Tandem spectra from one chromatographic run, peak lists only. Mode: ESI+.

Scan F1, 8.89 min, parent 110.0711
strong (>30%): 110.0694 109.0770

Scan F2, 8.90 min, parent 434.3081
strong (>30%): 434.3075
weak (<5%): 228.9965 432.3812 194.9958 97.1013 179.0050 100.0880 397.3733 359.3238 264.1138 431.3868 137.1281 180.9801 194.0284 375.3707 287.2745 181.0200 198.9899 165.1277 176.0690 283.0794 415.3935 177.1637 213.0087 221.2232 164.9835 179.9968 192.9847

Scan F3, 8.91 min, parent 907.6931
strong (>30%): 601.4910 602.4858 433.3004 745.5806 434.2958
medium (5-30%): 603.4752 179.0008 435.2939 475.3931 889.6809 747.5880 603.5110 339.0916 803.5737 264.0976 180.9941 223.1245 289.1988 265.0916 281.1025 604.4872 577.3934 746.5856 903.9257 621.5538 804.5560 621.4623 162.1355

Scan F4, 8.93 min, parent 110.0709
strong (>30%): 110.0733 109.0745 109.0892
medium (5-30%): 110.0514 110.1044

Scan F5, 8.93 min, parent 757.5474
strong (>30%): 757.5477 677.4863 254.9974 239.0061 252.9816 678.4782 323.0987 509.2982
medium (5-30%): 257.0119 238.9629 270.9979 425.2000 339.0938 491.2980 240.0027 341.1058 340.0992 742.5107 263.0112 755.5816 539.4395 679.4768 755.6629 256.9842 585.3540 738.6116 593.3917 235.1454

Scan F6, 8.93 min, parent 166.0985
strong (>30%): 166.0974
medium (5-30%): 126.1335 108.0638 148.0846
weak (<5%): 125.0772

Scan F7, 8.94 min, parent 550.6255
strong (>30%): 550.6253
medium (5-30%): 535.3726 117.0922 101.0681
weak (<5%): 249.0907 463.1785 307.2807 361.3098 509.2575 313.1654 547.4080 548.3886 321.1882 432.4178 335.8160

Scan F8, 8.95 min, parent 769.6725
strong (>30%): 769.6747
medium (5-30%): 179.0014 194.9963 213.0091 229.0005 197.0125 180.0000 164.9860 435.2834
weak (<5%): 180.9808 210.9915 604.4844 198.9897 281.1063 297.1006 603.4849 195.9942 267.0872 214.9890 229.9949 194.9672 239.0068 196.9888 449.2972 205.0228 165.9838 283.0846 236.0195

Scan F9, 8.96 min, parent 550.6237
strong (>30%): 550.6274
medium (5-30%): 461.7378 539.5046 227.1600 209.1572 477.2993 206.1545 243.1751 509.4337 163.1456 243.2098 226.9098 423.7114 535.4849
weak (<5%): 215.0965 277.2189 182.1066 469.9493 239.0060 548.4482 500.4359 530.3977 531.5134 225.0546 293.1422 427.3917 298.3031 455.3875

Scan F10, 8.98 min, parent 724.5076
strong (>30%): 679.4457 724.5031 623.3845 567.3261
medium (5-30%): 680.4550 605.3836 439.2043 440.2218 662.4268 493.2413 681.4572 550.3072 568.3250 343.1467 549.3127 511.2615 661.4222 383.1407 437.1870 552.3372 465.2501 367.2733 115.0813 456.2107 663.4650 361.1588 664.4479 468.2669

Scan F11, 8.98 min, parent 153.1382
strong (>30%): 153.1395
weak (<5%): 111.0718

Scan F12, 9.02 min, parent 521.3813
strong (>30%): 521.3832
medium (5-30%): 327.2528 355.2884 377.2675 114.0892 328.2566 223.0584
weak (<5%): 283.0468 359.0257 225.0574 299.2815 123.1149 123.0906 137.1313 399.2889 417.0458 429.4641 120.9931 109.0978 212.2025 148.0645 349.2262 95.0876 397.2223 282.0845 326.9637 359.7603 519.3062

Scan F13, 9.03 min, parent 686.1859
strong (>30%): 355.0681 371.0995 686.1785 281.0501
medium (5-30%): 223.0647 297.0826 299.0631 356.0699 285.0070 225.0388 224.0650 429.0860 265.0214 373.0873 266.9952 683.4667 430.0926 372.1057 282.0518 207.0300 357.0708 431.0877 338.1068 359.0276 191.0055 208.0352 167.0506 682.7179

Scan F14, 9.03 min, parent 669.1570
strong (>30%): 355.0704 356.0692 281.0500 371.1022 429.0836 372.1017 285.0099 297.0822
medium (5-30%): 223.0641 207.0323 357.0724 430.0825 341.0221 373.1031 299.0542 225.0450 643.5806 267.0020 269.0074 359.0227 265.0194 342.0221 250.9641 140.1142 431.1057 267.9970 282.0553 300.0667

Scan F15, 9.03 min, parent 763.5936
strong (>30%): 601.4866 433.2977 602.4858 178.9995
medium (5-30%): 745.5840 434.3013 603.4833 239.0060 164.9861 194.9972 746.5919 281.1072 435.2889 747.5847 677.4849 254.9971 240.9824 224.9891 197.0103 679.4944 309.0797 210.9892 604.4949 425.1909 678.5012 323.0964 249.0724 339.0921

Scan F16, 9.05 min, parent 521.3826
strong (>30%): 521.3888
medium (5-30%): 377.2597 195.1733 113.1349 167.0538 299.0569 265.0240 270.3078 451.4321 502.3121 97.1019 225.0372 281.0585 465.2675 150.0410 501.4118 327.2429 519.4293 188.0847 326.9892 299.2207 223.0638 373.1962 500.4078 506.4719 400.3697 284.0327 418.3985

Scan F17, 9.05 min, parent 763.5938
strong (>30%): 601.4839 602.4873 433.2949
medium (5-30%): 603.4859 179.0002 224.9870 434.3030 239.0029 281.1082 194.9926 745.5740 254.9969 678.4950 341.1030 435.2934 425.1971 164.9827 746.5825 509.2983 677.4823 240.9812 511.2910 240.0044 180.9853 604.4861 249.0817 760.5560 647.4246

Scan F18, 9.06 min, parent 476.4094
strong (>30%): 431.3555 474.3908 83.0843 153.0041 113.0686 457.4099
medium (5-30%): 181.9967 395.2057 442.0187 228.1273 251.1263 161.1383 162.1290 344.8836 432.3558 409.3018 224.1192 100.0757 199.1113 248.2446 305.2163 292.2367 312.0386 118.9955 473.3434 458.3638 435.4547 124.1167

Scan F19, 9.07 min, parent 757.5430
strong (>30%): 757.5440 677.4847 239.0051 254.9992 509.2913 270.9890 323.0964
medium (5-30%): 593.3875 423.1852 252.9841 407.1927 278.9956 679.4877 678.4973 238.9709 339.0845 425.2072 702.4959 254.9575 214.9905 755.7896 257.0175 256.9910 413.2881 256.9562 754.7010 194.9970 659.4880

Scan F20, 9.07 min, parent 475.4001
strong (>30%): 85.1012 373.2898 433.3052 435.2780 473.3916 473.4373 457.3984 167.0823 271.1779 373.3456 431.3716 177.1642 281.1640 473.3326 235.1376 252.0507 305.1314 431.3515 231.0292 173.0582 195.0020 421.3959 250.0787 122.0098 224.1188
medium (5-30%): 339.1947 121.0119 358.2988

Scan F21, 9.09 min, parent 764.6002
strong (>30%): 601.4852 602.4882 433.2973
medium (5-30%): 745.5828 603.4821 434.3037 179.0008 746.5924 164.9832 435.2941 604.4903 747.5663 509.3016 229.0041 239.0042 240.9828 249.0811 748.5627 677.4861 180.9953 510.2820 254.9981 423.1897 194.9976 323.1033
weak (<5%): 339.0943 281.1076 309.0768

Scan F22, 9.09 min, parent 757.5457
strong (>30%): 757.5531 677.4916 239.0030 254.9996 509.3003 270.9947 678.4919 679.4879
medium (5-30%): 256.9962 241.0000 341.1052 427.1908 510.2794 240.0014 324.0962 755.6342 252.9792 310.0509 507.2895 323.0976 238.9635 339.0858 117.0899 407.1986 601.4941 510.3109 454.2461 737.5011

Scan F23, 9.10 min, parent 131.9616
strong (>30%): 121.9652 131.9616
medium (5-30%): 103.9564
weak (<5%): 121.8854

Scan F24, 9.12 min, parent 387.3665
strong (>30%): 387.3642
medium (5-30%): 385.2908 127.1132 342.0818 371.3576 369.3617 95.0836 189.1651 219.1709 149.1329 253.1287 385.4214 287.1259 385.3451
weak (<5%): 385.3890

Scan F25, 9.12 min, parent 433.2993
strong (>30%): 431.3571 433.2963 137.1310 194.9953 171.1732 374.3461 163.1443 180.9793 418.4044 289.2452 393.2528 166.9798 413.4233 175.1103 351.1902 197.9711 416.1545 125.1312 207.1113 229.0029 354.3609 414.4232 179.1410 346.9806 399.3980 206.0121 415.4025 190.1556

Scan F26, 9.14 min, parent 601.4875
strong (>30%): 601.4832
medium (5-30%): 179.0012 531.4094 194.9964 197.0116 213.0042 214.9857 229.0006 164.9829 532.4055
weak (<5%): 198.9909 210.9934 230.0028 196.9704 249.0811 267.0912 435.2811 180.9802 281.1087 195.9931 268.0925 581.4178 263.0944 283.0887 517.3897 264.0946 181.9757 533.4086

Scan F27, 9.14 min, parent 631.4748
strong (>30%): 101.0719
medium (5-30%): 102.0694 102.1320 100.1149 468.4081 629.5283 101.1292 301.1704 434.4438 531.3995 299.0431 311.2590 359.3091 629.6270 447.0989 103.0773 611.0781 556.5036 370.3323 306.2756 592.3777 629.4203 537.9651 614.4543
weak (<5%): 223.0686 501.5143 325.2579 591.9306

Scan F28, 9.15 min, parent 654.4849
strong (>30%): 531.4066 123.0920 531.4445 125.0837 124.0885 532.4047 126.0950 122.0999 637.4066
medium (5-30%): 651.5013 123.0719 185.1589 213.1414 252.9815 241.2152 389.2869 651.6703 466.2666 299.2147 149.0463 291.1980 137.0136 360.0241 292.2012 429.0952 459.3607 392.3058 379.9959

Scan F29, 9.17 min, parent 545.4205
strong (>30%): 363.2184 105.0017 500.4180 120.9998 119.0152 360.2459 101.0691
medium (5-30%): 85.0592 287.2079 381.3000 543.4147 302.2229 305.1682 291.2039 377.2743 241.2184 259.1674 291.2226 178.9986 114.0900 275.1813 543.4969 356.9931 360.3263 525.6370 402.4221 308.1936 359.1182

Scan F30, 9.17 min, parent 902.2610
strong (>30%): 899.7697 507.6926 275.1331 898.7493 696.0069 635.3875 900.7416 85.0453 140.1501 298.9757 101.0487 898.7106 327.0483 897.7655 344.9761
medium (5-30%): 486.1801 299.2395 315.3045 324.2989 453.1089 415.0883 238.9652 635.4304 743.5966 487.1335 899.6014 333.1692 358.9446

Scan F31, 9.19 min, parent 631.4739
strong (>30%): 101.0716
medium (5-30%): 629.6097 141.1271 218.1145 483.3722 153.1679 628.6359 559.0125 191.1246 446.1064 175.1469 584.9294 281.0539 556.5297 521.8764 629.4528 252.9815 375.3550 378.3765 629.6672 557.5167 271.1469 441.1219 253.2399 559.5215 564.3755 371.0980 435.2420

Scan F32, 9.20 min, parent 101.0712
strong (>30%): 101.0714
medium (5-30%): 100.1100 101.0987 101.2412
weak (<5%): 101.1419

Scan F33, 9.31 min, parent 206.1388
strong (>30%): 206.1422
medium (5-30%): 188.1276 137.0681 182.9996

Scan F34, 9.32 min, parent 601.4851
strong (>30%): 601.4868
medium (5-30%): 179.0000 194.9942 229.0017 197.0130 164.9849 267.0900 180.0028
weak (<5%): 180.9814 213.0065 281.1018 196.9796 180.9994 210.9927 223.0294 205.0172 528.4789 214.9839 231.0095 195.9958 263.0942 233.0438 215.0018 283.0889 599.5304 250.0726 281.0756 301.1516

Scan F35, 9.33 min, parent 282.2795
strong (>30%): 282.2765
medium (5-30%): 241.2723 280.2237 266.2089 258.0763

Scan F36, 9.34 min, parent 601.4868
strong (>30%): 601.4858
medium (5-30%): 179.0025 194.9961 213.0069 210.9892 164.9861
weak (<5%): 214.9865 228.9994 180.9785 196.9749 197.0123 198.9930 263.0895 180.0011 220.0290 230.0072 181.0064 351.1799 534.4550 267.0870 388.2122 230.9996 101.0592 281.1097 283.2640 435.2754 520.3769 437.2813

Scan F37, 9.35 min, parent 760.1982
strong (>30%): 760.2057 239.0026 677.4835 757.5459 255.0019 355.0669 270.9927 758.5547 240.0040 433.2994 601.4810 371.1019 509.3005 678.4849 299.0565 745.5868 339.0970 602.4828 372.1039 241.0004 341.1078
medium (5-30%): 679.4879 223.0607 425.2008 323.0979 357.0654 258.0120 255.9952

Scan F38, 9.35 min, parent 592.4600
strong (>30%): 310.3073 311.3155
medium (5-30%): 592.4529 97.1037 475.4444 544.3477 310.2694 309.3186 102.9845 273.9863 339.0910 289.1883 283.2523 120.9946 266.9956 551.3909 590.4042 241.0003 571.4143 425.2007 547.5073 290.1852 589.4796

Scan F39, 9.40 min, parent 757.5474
strong (>30%): 757.5483 239.0075 254.9991 270.9944 677.4793 240.0030 355.0673 281.0524 371.1023 256.9945 299.0612
medium (5-30%): 407.1876 426.2037 241.0029 509.2925 678.5056 372.0994 423.1827 253.9773 425.2013 339.0964 341.1028 252.9859 356.0758 238.9706 285.0088 224.9856 255.9950

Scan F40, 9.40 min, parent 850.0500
strong (>30%): 808.0018 850.0439
medium (5-30%): 809.0010 675.9932 236.9551 543.9584 563.9693 431.9723 521.1446 355.0690 656.9704 847.7249 523.9666 286.2531 807.8805 359.9435
weak (<5%): 451.9792 447.9583 207.0328 256.9685 346.9566 173.9895 265.0221 601.4782 523.0057 581.9719 186.0334 206.0093

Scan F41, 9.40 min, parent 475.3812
strong (>30%): 120.9948
medium (5-30%): 102.9876 289.1829 122.9919 85.1026 162.0231 168.1831 220.0243 127.1486 289.2807 139.0094 111.1187 122.9738 221.1105 223.1241 97.0998 436.0951 137.0037 267.0864 112.1232 456.3341 307.1938
weak (<5%): 169.1898

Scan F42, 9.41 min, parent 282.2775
strong (>30%): 282.2758
medium (5-30%): 241.2818 123.1162 136.1162 167.1395 280.2611

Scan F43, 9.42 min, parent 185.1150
strong (>30%): 185.1154
medium (5-30%): 117.9828 142.1273

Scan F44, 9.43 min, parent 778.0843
strong (>30%): 693.9911 778.0944 736.0248
medium (5-30%): 509.2913 694.9946 255.0079 678.4929 267.2701 281.1051 391.3013 449.9625 511.3143 623.3889 695.9884 341.0751 297.9331 225.2244 752.4332 593.3825 99.0993 776.0637 224.9233 674.4710 758.7556 161.1352 347.9738 179.0653 344.1074

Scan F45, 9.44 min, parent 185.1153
strong (>30%): 185.1125
medium (5-30%): 163.9618 143.9586 179.9808 145.9759
weak (<5%): 172.9888

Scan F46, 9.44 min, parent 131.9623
strong (>30%): 121.9669 131.9622
medium (5-30%): 106.0642 122.9736

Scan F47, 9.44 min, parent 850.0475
strong (>30%): 808.0062 850.0524 808.9947
medium (5-30%): 675.9816 108.0899 847.8320 183.1363 359.9485 512.2787 124.0858 328.9813 563.4583 370.9834 393.1902 551.4941 808.2780 571.3794 370.1298 848.4615 256.9699 439.2679 445.1195 319.9346 591.4843 847.9476 471.8800
weak (<5%): 431.9492 283.0458

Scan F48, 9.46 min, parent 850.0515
strong (>30%): 807.9999 850.0522
medium (5-30%): 809.0084 676.0005 635.9701 563.9673 442.3181 709.5101 236.9740 847.6285 543.9519 284.9860 368.9789 523.9496 248.9131 807.8786 552.7155 519.3970 308.9638 431.9472
weak (<5%): 371.0740 375.2251 583.9759 439.9908 247.9380 846.8634 179.0026 312.9352

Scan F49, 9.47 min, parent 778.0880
strong (>30%): 693.9933 255.0037
medium (5-30%): 220.8150 228.9078 560.3557 298.9694 344.0937 340.0750 727.4825 151.1121 297.9354 347.9994 502.5185 409.9477 753.4969 561.9894 621.3950 454.9511 541.9733 237.9946 449.2912 242.0054 774.7254 423.1988 215.9512 775.1308 483.2549 425.1841

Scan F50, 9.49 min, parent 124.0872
strong (>30%): 124.0867
weak (<5%): 83.0598

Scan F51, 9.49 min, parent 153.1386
strong (>30%): 153.1382
weak (<5%): 111.0676

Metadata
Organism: Homo sapiens
Acquired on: maXis
Dentition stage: Mixed
Clinical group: severe dental caries
Material: saliva
Method: C18 reverse phase, ESI positive, maXis
Extract: methanol-water (4:1)
Dataset: Children Saliva
Tags: Saliva Childhood Caries Health
